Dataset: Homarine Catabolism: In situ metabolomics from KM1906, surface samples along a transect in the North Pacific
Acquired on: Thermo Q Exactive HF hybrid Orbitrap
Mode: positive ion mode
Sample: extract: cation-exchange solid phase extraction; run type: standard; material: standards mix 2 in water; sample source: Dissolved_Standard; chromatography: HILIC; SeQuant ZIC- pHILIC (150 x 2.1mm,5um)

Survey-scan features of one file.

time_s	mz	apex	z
641	286.010	6.8e4	-
641	141.113	4.7e4	-
641	474.894	3.2e4	-
642	186.944	2.1e4	-
643	107.967	2.2e4	-
646	222.060	1.3e5	-
646	140.959	4.4e4	-
646	732.078	3.5e4	-
646	202.053	2.9e4	-
646	477.108	2.8e4	-
646	186.185	2.5e4	-
646	174.058	2.5e4	-
646	112.076	2.1e4	-
646	298.041	2.0e4	-
648	788.073	2.7e4	-
648	222.068	2.6e4	-
648	85.051	2.1e4	-
649	123.041	1.7e5	1
649	710.097	9.8e4	1
649	333.570	4.6e4	-
649	110.060	3.4e4	-
649	766.091	2.7e4	-
650	726.099	5.9e4	1
650	411.024	2.6e4	-
650	389.042	2.6e4	-
650	208.127	2.4e4	-
650	649.107	2.2e4	-
650	357.098	2.2e4	-
651	813.129	5.1e4	-
651	156.048	4.3e4	-
651	261.121	3.8e4	-
651	181.078	2.7e4	-
651	174.131	2.1e4	-
651	704.081	2.1e4	-
652	835.109	3.3e4	-
652	180.073	3.2e4	-
652	750.622	2.3e4	-
652	99.044	2.1e4	-
653	69.045	2.4e4	-
654	132.077	3.2e4	-
654	739.630	2.5e4	-
654	119.069	1.5e5	-
654	355.996	2.5e4	-
654	435.980	2.5e4	-
654	189.113	2.2e4	-
654	195.122	2.0e4	-
655	156.077	7.5e4	-
655	791.147	5.0e4	-
655	543.073	3.7e4	-
655	127.021	3.5e4	-
655	127.020	2.4e4	-
655	158.081	2.3e4	-
655	422.947	2.2e4	-
655	616.571	2.0e4	-
656	244.988	7.1e4	-
656	128.026	2.7e4	-
656	191.111	2.5e4	-
656	92.071	2.2e4	-
657	143.049	1.2e5	-
657	420.015	1.2e5	-
657	105.074	9.4e4	-
657	441.998	8.5e4	-
657	189.030	7.8e4	-
657	330.010	5.9e4	-
657	229.010	3.6e4	-
657	163.978	2.8e4	-
657	318.978	2.6e4	-
657	171.080	2.6e4	-
658	295.000	1.5e5	-
658	246.022	9.4e4	-
658	273.019	7.3e4	-
658	463.979	5.9e4	-
658	523.048	5.5e4	-
658	108.012	3.8e4	-
658	350.958	3.5e4	-
658	376.051	3.1e4	-
658	413.998	2.7e4	-
658	340.348	2.3e4	-
658	588.994	2.2e4	-
658	610.976	2.0e4	-
659	204.996	3.6e4	-
659	77.039	3.4e4	-
659	545.030	3.4e4	-
659	567.012	2.7e4	-
659	187.060	2.6e4	-
659	314.033	2.0e4	-
660	185.960	5.5e4	-
660	310.966	3.5e4	-
660	326.907	2.1e4	-
661	127.025	9.4e4	-
661	211.012	8.4e4	-
661	275.950	7.0e4	-
661	213.037	6.2e4	-
661	356.975	5.8e4	-
661	230.044	5.7e4	-
661	309.926	2.8e4	-
661	381.074	2.7e4	-
661	228.056	2.7e4	-
661	484.107	2.5e4	-
661	287.956	2.5e4	-
661	140.082	2.1e4	-
662	99.056	7.4e4	-
662	203.961	3.0e4	-
662	365.933	2.8e4	-
662	315.943	2.6e4	-
662	263.995	2.1e4	-
664	269.933	3.6e4	-
664	227.976	2.1e4	-
665	193.095	2.3e4	-
665	227.231	2.0e4	-
666	391.961	3.4e4	-
666	184.170	3.0e4	-
666	77.039	2.9e4	-
666	140.143	2.1e4	-
667	113.071	6.8e4	-
667	160.074	6.3e4	-
667	257.063	2.8e4	-
668	203.617	3.1e4	-
668	198.185	2.5e4	-
668	380.036	2.1e4	-
668	340.980	2.0e4	-
669	388.026	3.2e4	-
669	255.022	3.2e4	-
670	300.987	4.8e4	-
670	335.978	3.5e4	-
670	366.044	3.3e4	-
670	171.065	3.0e4	-
670	188.948	2.2e4	-
671	132.102	1.7e5	-
671	160.097	1.6e5	-
671	179.005	1.3e5	-
671	146.118	1.1e5	-
671	150.077	1.0e5	-
671	211.058	8.8e4	-
671	233.040	7.8e4	-
671	126.066	5.5e4	-
671	206.140	4.2e4	-
671	206.102	3.7e4	-
671	382.130	3.3e4	-
671	354.099	2.9e4	-
671	353.936	2.0e4	-
672	276.003	3.9e4	-
672	188.092	3.7e4	-
674	255.084	3.3e4	-
675	107.967	3.1e4	-
675	200.968	3.1e4	-
676	193.984	9.0e4	-
676	294.952	8.5e4	-
676	188.004	6.7e4	-
676	92.017	3.5e4	-
676	253.938	2.9e4	-
676	230.027	2.9e4	-
676	228.993	2.8e4	-
676	259.956	2.5e4	-
676	366.014	2.4e4	-
676	293.931	2.0e4	-
677	372.031	6.2e4	-
677	298.021	4.2e4	-
677	284.993	3.1e4	-
677	189.000	3.0e4	-
677	187.967	2.7e4	-
677	350.049	2.4e4	-
677	408.994	2.0e4	-
678	346.994	2.0e4	-
679	86.061	1.1e5	-
679	98.072	1.1e5	-
679	230.916	2.9e4	-
680	77.039	3.7e4	-
680	252.046	2.3e4	-
681	208.934	4.4e4	-
681	437.088	2.7e4	-
681	317.066	2.1e4	-
682	459.070	4.4e4	-
682	296.987	2.7e4	-
683	186.953	4.4e4	-
683	257.003	3.3e4	-
683	120.066	3.3e4	-
683	276.039	2.7e4	-
683	280.900	2.6e4	-
683	422.981	2.5e4	-
683	399.891	2.3e4	-
683	323.021	2.3e4	-
683	282.043	2.3e4	-
684	263.011	1.2e5	-
685	243.048	3.2e4	-
685	136.950	2.7e4	-
685	275.928	2.1e4	-
686	400.888	8.4e4	1
686	161.009	3.0e4	-
686	474.894	2.8e4	-
686	378.862	2.1e4	-
687	356.881	4.1e4	-
687	193.002	3.3e4	-
687	120.972	3.0e4	-
687	157.029	2.6e4	-
687	279.903	2.4e4	-
687	315.921	2.2e4	-
687	274.910	2.1e4	-
688	144.927	8.8e4	-
688	218.936	8.6e4	-
